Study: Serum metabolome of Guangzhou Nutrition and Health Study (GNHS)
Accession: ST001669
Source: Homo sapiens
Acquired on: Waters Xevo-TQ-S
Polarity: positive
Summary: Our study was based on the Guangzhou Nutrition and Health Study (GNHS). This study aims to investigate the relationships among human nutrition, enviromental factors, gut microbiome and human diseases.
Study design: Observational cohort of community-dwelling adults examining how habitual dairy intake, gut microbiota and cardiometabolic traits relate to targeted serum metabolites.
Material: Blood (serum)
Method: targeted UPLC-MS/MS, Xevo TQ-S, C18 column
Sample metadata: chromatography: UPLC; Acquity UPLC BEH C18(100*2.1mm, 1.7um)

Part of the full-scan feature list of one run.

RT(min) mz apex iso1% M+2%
9.02 387.100 2.5e4 - -
9.15 538.080 2.6e4 - -
9.18 401.100 4.1e4 - -
9.18 451.300 2.4e4 - -
9.18 387.100 1.3e4 - -
9.22 387.100 9.2e3 - -
9.31 451.300 1.2e7 - -
9.31 538.080 5.7e3 - -
9.35 401.100 2.7e5 - -
9.37 387.100 8.5e4 - -
9.41 538.080 3.0e3 - -
9.48 387.100 4.3e3 - -
9.52 401.100 1.7e4 - -
9.53 257.100 3.8e3 - -
9.54 538.080 5.6e3 - -
9.58 401.100 4.0e4 - -
9.64 538.080 1.3e4 - -
9.65 387.100 1.1e4 - -
9.77 451.300 4.5e3 - -
9.92 401.100 2.3e6 - -
9.93 507.200 8.8e3 - -
9.93 257.100 3.2e3 - -
9.93 451.300 3.5e3 - -
9.94 479.300 1.7e4 - -
9.94 538.080 6.8e3 - -
10.00 451.300 7.9e3 - -
10.00 538.080 6.3e3 - -
10.01 401.100 2.5e7 - -
10.02 387.100 1.7e4 - -
10.04 435.100 1.1e5 - -
10.06 479.300 8.5e4 - -
10.11 583.200 4.3e3 - -
10.12 538.080 8.9e3 - -
10.21 479.300 2.0e5 - -
10.21 387.100 2.8e4 - -
10.31 451.300 8.0e3 - -
10.33 538.080 3.3e4 - -
10.33 263.100 1.1e4 - -
10.40 479.300 2.3e6 - -
10.42 263.100 1.5e4 - -
